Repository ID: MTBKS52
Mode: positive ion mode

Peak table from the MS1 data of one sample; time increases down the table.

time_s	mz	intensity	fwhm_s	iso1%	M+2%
4	408.784	4.1e0	4	-	-
5	154.970	1.4e1	3	-	-
5	135.945	1.2e1	3	-	-
5	101.964	2.0e0	5	-	-
6	114.964	8.1e0	6	-	-
7	193.925	9.8e0	3	-	-
7	156.957	8.1e0	6	-	-
8	107.062	5.1e0	3	-	-
8	119.051	7.1e0	7	-	-
8	101.058	6.3e0	4	-	-
8	149.016	3.0e0	3	-	-
8	169.985	2.0e0	6	-	-
9	114.071	3.0e0	6	-	-
10	145.933	2.1e1	3	-	-
11	111.971	4.1e0	4	-	-
11	113.966	3.3e1	4	-	-
11	163.976	3.0e0	4	-	-
12	111.022	1.8e1	10	-	-
13	236.956	9.1e0	4	-	-
13	107.065	5.1e0	5	-	-
13	453.755	4.1e0	3	-	-
13	338.847	1.3e1	3	-	-
13	102.012	8.8e0	4	-	-
13	118.939	7.3e0	4	-	-
13	100.508	6.1e0	4	-	-
13	107.072	5.1e0	3	-	-
14	258.883	1.2e1	5	-	-
14	146.937	9.1e0	5	-	-
15	193.916	1.1e1	4	-	-
15	107.954	9.1e0	9	-	-
16	201.008	1.1e1	5	-	-
18	146.949	7.9e0	6	-	-
19	154.990	1.2e1	4	-	-
20	182.965	1.7e1	5	-	-
20	101.041	7.1e0	5	-	-
21	113.966	3.2e1	11	-	-
21	257.890	2.0e0	5	-	-
22	510.721	2.0e0	5	-	-
22	149.959	1.6e1	9	-	-
22	142.960	1.3e1	9	-	-
23	145.923	1.7e1	4	-	-
23	139.963	1.6e1	7	-	-
23	336.872	3.0e0	6	-	-
23	158.002	2.0e1	5	-	-
23	107.061	4.1e0	3	-	-
25	156.969	1.5e1	5	-	-
25	106.996	5.1e0	4	-	-
26	129.047	1.3e1	10	-	-
26	101.043	8.1e0	3	-	-
26	102.085	4.1e0	4	-	-
27	111.028	2.0e1	5	-	-
27	151.949	8.1e0	6	-	-
27	102.031	5.1e0	4	-	-
28	160.981	5.1e0	5	-	-
28	125.986	4.1e0	3	-	-
29	249.027	4.1e0	7	-	-
29	140.991	1.1e1	3	-	-
30	186.961	4.4e1	5	-	-
31	111.023	2.4e1	6	-	-
32	182.985	1.9e1	8	-	-
32	117.939	1.7e1	4	-	-
33	139.020	1.9e1	4	-	-
33	135.952	1.4e1	7	-	-
33	128.946	1.5e1	6	-	-
34	183.981	4.1e0	7	-	-
34	171.142	2.0e0	4	-	-
36	149.955	2.2e1	6	-	-
36	201.012	6.5e0	3	-	-
37	107.949	1.1e1	4	-	-
37	100.509	3.0e0	5	-	-
37	391.332	2.0e0	4	-	-
37	140.952	5.1e0	6	-	-
37	415.777	2.0e0	3	-	-
37	106.984	2.0e0	5	-	-
38	151.952	1.5e1	4	-	-
38	102.014	5.2e0	4	-	-
38	129.949	3.0e0	4	-	-
38	128.957	1.9e1	5	-	-
38	126.970	3.0e0	5	-	-
39	143.961	3.1e1	4	-	-
39	101.963	4.1e0	3	-	-
41	151.957	1.8e1	5	-	-
42	105.001	4.9e1	4	-	-
42	117.949	4.8e1	4	-	-
43	112.968	7.8e1	3	-	-
43	669.825	4.5e1	3	-	-
43	132.999	4.8e1	4	-	-
44	113.968	1.5e1	4	-	-
47	784.595	7.7e1	2	-	-
51	120.068	6.7e1	3	-	-
51	204.867	1.8e1	3	-	-
52	177.064	5.3e1	3	-	-
53	215.018	8.3e1	3	-	-
53	127.041	1.6e1	4	-	-
56	708.211	7.9e1	3	-	-
56	133.062	5.5e1	5	-	-
58	836.136	6.0e1	5	-	-
58	134.048	5.9e1	3	-	-
59	837.130	7.1e1	4	-	-
59	104.103	2.8e1	4	-	-
59	589.057	3.2e1	3	-	-
64	130.044	4.7e1	4	-	-
64	104.105	2.6e1	4	-	-
64	393.984	1.9e1	5	-	-
65	321.960	5.9e1	5	-	-
65	247.038	3.8e1	3	-	-
66	322.965	4.9e1	4	-	-
66	129.021	2.4e1	5	-	-
66	205.950	3.2e1	9	-	-
66	113.958	1.2e1	6	-	-
67	157.012	7.9e1	6	-	-
67	104.111	2.4e1	6	-	-
67	361.969	2.0e1	5	-	-
68	101.024	2.7e1	4	-	-
68	139.027	2.0e1	4	-	-
68	133.062	1.8e1	3	-	-
68	394.978	8.1e0	6	-	-
69	134.046	2.5e1	6	-	-
70	128.962	1.7e1	9	-	-
70	116.037	9.1e0	5	-	-
70	215.003	5.9e1	4	-	-
71	148.061	5.5e1	4	-	-
71	130.968	1.9e1	7	-	-
71	129.024	3.2e1	3	-	-
72	118.084	6.5e1	4	-	-
72	141.958	5.3e1	6	-	-
72	328.911	7.9e0	4	-	-
73	271.969	2.0e1	3	-	-
73	486.021	1.2e1	6	-	-
75	210.932	9.1e0	4	-	-
75	101.020	8.1e0	3	-	-
77	460.199	5.5e1	3	-	-
77	101.041	1.3e1	8	-	-
77	193.926	9.1e0	4	-	-
78	141.962	7.5e1	5	-	-
78	245.970	7.1e0	4	-	-
79	114.972	1.4e1	8	-	-
79	277.960	1.0e1	5	-	-
79	130.049	1.9e1	5	-	-
80	158.966	6.0e1	5	-	-
80	130.969	4.2e1	12	-	-
80	159.981	8.1e0	5	-	-
81	186.006	8.1e0	6	-	-
82	128.951	2.0e1	6	-	-
82	464.994	6.1e0	5	-	-
82	227.016	7.9e1	5	-	-
83	111.026	1.7e1	6	-	-
84	125.016	1.5e1	4	-	-
84	433.959	8.3e0	4	-	-
85	118.943	5.1e0	3	-	-
85	388.933	4.1e0	5	-	-
85	157.052	9.1e0	3	-	-
86	158.963	5.8e1	8	-	-
86	299.977	1.6e1	4	-	-
86	130.061	1.3e1	5	-	-
86	210.946	5.6e0	3	-	-
89	113.024	8.4e1	4	-	-
89	143.036	6.8e1	3	-	-
89	125.025	6.5e1	3	-	-
89	461.961	4.6e1	4	-	-
90	157.018	8.6e1	4	-	-
90	175.025	7.1e1	5	-	-
90	588.033	1.1e1	4	-	-
92	101.042	8.1e0	5	-	-
92	365.094	2.5e1	4	-	-
92	345.942	8.1e0	4	-	-
93	229.010	6.1e0	4	-	-
93	139.974	1.0e1	3	-	-
93	185.948	8.8e0	4	-	-
93	102.093	4.1e0	5	-	-
94	182.974	1.6e1	4	-	-
94	114.971	1.3e1	2	-	-
94	186.956	1.9e1	4	-	-
97	130.006	6.4e0	8	-	-
98	101.038	7.8e0	2	-	-
100	139.025	2.5e1	3	-	-
101	158.958	7.7e1	5	-	-
101	121.063	2.1e1	4	-	-
101	184.988	1.4e1	3	-	-
103	130.061	6.1e0	4	-	-
104	124.051	1.3e1	4	-	-
104	107.948	4.1e0	4	-	-
105	157.031	1.0e1	5	-	-
105	101.042	7.1e0	4	-	-
107	117.939	1.4e1	4	-	-
107	156.983	6.5e0	4	-	-
108	128.953	2.0e1	3	-	-
109	145.959	1.0e1	4	-	-
110	247.023	3.0e0	2	-	-
110	113.961	2.2e1	6	-	-
110	365.116	8.1e0	5	-	-
111	142.964	1.1e1	6	-	-
111	130.968	6.1e1	20	-	-
112	158.002	1.4e1	2	-	-
113	123.043	3.6e1	4	-	-
113	614.165	2.6e1	3	-	-
113	119.038	1.4e1	3	-	-
114	307.582	8.4e1	3	-	-
114	484.098	1.6e1	4	-	-
114	330.985	1.2e1	3	-	-
